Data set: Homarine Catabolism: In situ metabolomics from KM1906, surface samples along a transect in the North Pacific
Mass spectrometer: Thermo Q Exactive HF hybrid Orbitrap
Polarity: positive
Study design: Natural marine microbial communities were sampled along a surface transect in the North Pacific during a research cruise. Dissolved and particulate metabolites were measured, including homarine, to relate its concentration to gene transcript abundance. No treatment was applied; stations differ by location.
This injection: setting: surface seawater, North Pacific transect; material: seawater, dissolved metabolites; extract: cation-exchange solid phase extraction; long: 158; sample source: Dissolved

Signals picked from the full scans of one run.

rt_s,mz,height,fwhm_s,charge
10,367.095,9.3e4,6,-
10,363.088,7.7e4,8,-
10,257.153,7.5e4,84,-
18,214.090,1.4e7,18,1
18,231.117,1.8e6,16,-
18,259.148,7.0e5,12,1
18,141.001,4.0e5,14,-
18,112.062,2.1e5,12,-
18,84.064,1.6e5,55,-
18,233.112,8.4e4,9,-
18,96.045,8.2e4,12,-
19,296.046,3.8e6,87,-
19,341.104,8.0e5,87,-
22,194.085,2.7e5,87,-
22,100.113,2.2e5,47,-
29,297.050,1.7e5,87,-
30,125.071,2.0e5,31,-
33,286.118,1.6e5,85,-
35,130.159,3.1e5,52,-
42,125.071,2.0e5,9,-
46,112.076,2.3e5,188,-
46,141.114,7.9e4,14,-
53,241.060,1.0e5,172,-
54,141.114,7.8e4,4,-
57,141.114,8.1e4,14,-
68,130.159,2.9e5,25,-
71,125.071,1.9e5,7,-
74,141.114,8.1e4,19,-
75,112.062,1.5e5,13,-
77,269.035,3.4e5,88,-
79,125.071,2.1e5,40,-
87,335.011,1.0e5,6,-
88,62.061,1.5e5,62,-
91,460.270,3.9e5,11,1
91,432.239,3.6e5,12,1
91,415.212,2.2e5,12,1
91,86.061,1.2e5,8,-
92,141.114,7.8e4,9,-
94,159.065,8.9e4,9,-
96,236.113,2.4e5,9,-
97,259.148,2.1e6,11,1
97,130.159,3.1e5,32,-
97,163.076,3.1e5,9,1
97,239.128,2.2e5,9,1
97,284.186,1.5e5,8,1
97,272.970,1.3e5,105,-
97,309.041,1.3e5,21,-
98,367.095,1.8e5,9,-
98,101.060,8.0e4,11,-
100,294.952,7.9e4,84,-
101,199.181,6.4e5,10,1
101,228.069,5.0e5,11,1
101,273.127,3.6e5,7,1
101,234.077,2.9e5,110,-
101,217.107,2.9e5,7,1
101,207.159,2.3e5,7,1
101,245.096,1.5e5,12,1
101,224.186,1.3e5,7,-
101,234.134,1.0e5,7,-
101,95.050,7.6e4,17,-
102,149.060,7.6e5,7,1
102,211.097,3.2e5,7,-
102,251.186,2.6e5,7,1
102,105.034,1.8e5,8,-
102,256.155,1.3e5,7,-
103,163.133,5.4e6,7,1
103,180.160,1.7e6,7,1
103,107.071,5.5e5,7,-
103,89.060,1.9e5,7,-
103,208.191,1.6e5,7,1
103,130.087,1.6e5,9,-
103,300.217,1.3e5,7,1
103,228.123,8.3e4,8,-
104,210.059,9.3e4,10,-
105,362.170,1.5e5,8,1
106,171.149,2.7e6,8,1
106,275.143,1.2e6,7,1
106,230.085,7.1e5,8,1
106,170.027,1.8e5,9,-
106,212.074,2.3e5,10,1
106,149.118,1.1e5,6,-
106,73.066,1.1e5,10,-
107,213.160,1.1e5,10,-
107,183.102,7.7e4,11,-
108,196.170,2.5e6,11,1
108,198.186,1.2e6,11,1
109,194.154,3.1e5,10,1
109,225.196,1.3e5,15,1
109,246.170,1.2e5,8,-
109,156.139,1.1e5,17,-
109,229.228,8.5e4,11,-
109,179.064,8.1e4,8,-
110,184.170,1.3e7,10,1
110,193.144,4.5e5,7,1
110,210.170,2.4e5,8,-
110,286.118,1.1e5,31,-
110,238.202,9.0e4,7,-
111,135.102,1.7e5,7,-
111,142.123,1.4e5,18,-
111,388.255,1.2e5,9,1
111,274.202,1.1e5,7,-
111,135.097,9.3e4,8,-
112,134.090,1.2e5,10,-
113,347.243,1.8e5,9,1
113,112.062,1.0e5,13,-
113,198.149,7.6e4,18,-
114,344.228,2.6e5,8,1
116,166.086,2.5e6,6,1
116,121.029,7.9e4,7,-
117,86.061,1.2e5,27,-
118,300.202,2.3e5,7,1
118,283.175,9.0e4,8,-
119,143.107,7.6e4,7,-
119,167.107,1.7e5,9,1
119,151.092,1.3e5,8,-
120,248.186,1.5e5,7,-
120,185.117,1.0e5,10,-
121,239.149,3.7e5,7,1
121,256.176,2.0e5,7,1
123,100.076,6.7e5,10,-
123,226.180,5.0e5,9,1
124,244.191,4.9e5,9,1
124,289.249,3.4e5,9,1
124,84.064,1.6e5,114,-
125,135.102,1.7e5,8,-
125,152.128,1.7e5,8,-
125,190.050,1.5e5,8,-
126,130.159,2.8e5,14,-
127,114.092,4.8e6,6,1
127,244.986,1.3e5,10,-
127,286.012,1.3e5,10,-
127,103.087,1.2e5,7,-
128,195.123,8.1e5,6,1
128,212.150,1.6e5,6,-
128,268.062,1.5e5,10,-
128,490.058,9.1e4,8,1
129,520.356,1.2e5,9,1
130,135.097,6.8e5,7,1
130,536.210,4.9e5,5,1
130,291.138,1.9e5,6,1
131,302.197,4.3e5,7,1
131,219.057,1.7e5,6,-
131,182.154,1.2e5,9,-
131,513.134,9.7e4,8,-
132,149.024,3.8e5,8,1
132,230.175,1.8e5,5,-
132,200.165,1.5e5,14,-
132,275.233,1.3e5,6,-
133,202.180,1.0e6,6,1
133,227.176,8.4e5,5,1
133,146.060,2.1e5,6,-
133,212.165,2.1e5,6,1
133,170.118,1.6e5,7,-
133,195.113,9.7e4,9,-
134,154.050,4.0e5,5,-
134,239.082,2.2e5,5,-
134,109.053,2.1e5,5,-
134,241.156,1.5e5,7,-
134,124.076,1.4e5,10,1
134,158.118,1.4e5,14,-
134,81.045,1.1e5,621,-
134,168.096,1.1e5,6,-
134,150.085,1.0e5,6,-
134,187.144,9.1e4,5,-
134,166.098,8.5e4,129,-
134,169.102,8.2e4,4,-
134,139.087,8.1e4,6,-
134,222.113,7.9e4,6,-
134,271.957,7.6e4,6,-
135,151.097,1.2e6,4,1
135,284.197,8.9e5,10,1
135,168.123,7.4e5,4,-
135,198.149,2.9e5,4,-
135,214.050,2.8e5,4,-
135,200.071,2.1e5,3,-
135,165.114,2.0e5,6,-
135,178.106,1.8e5,6,-
135,216.160,1.8e5,4,-
135,88.040,1.6e5,3,-
135,194.118,1.5e5,32,-
135,150.076,1.4e5,4,-
135,180.102,1.4e5,5,-
135,206.081,1.4e5,4,-
135,110.061,1.2e5,8,-
135,144.102,1.1e5,6,-
135,188.071,9.7e4,4,-
135,421.093,8.8e4,5,-
135,95.086,8.5e4,5,-
135,89.060,8.4e4,4,-
135,196.155,8.3e4,5,-
135,213.124,7.8e4,7,-
135,208.097,7.6e4,4,-
135,184.133,7.5e4,9,-
136,247.167,5.0e6,5,1
136,124.087,2.5e6,5,1
136,239.139,1.4e6,5,1
136,174.055,5.7e5,4,-
136,206.140,1.3e5,6,-
136,261.121,1.2e5,4,-
136,156.102,1.1e5,7,-
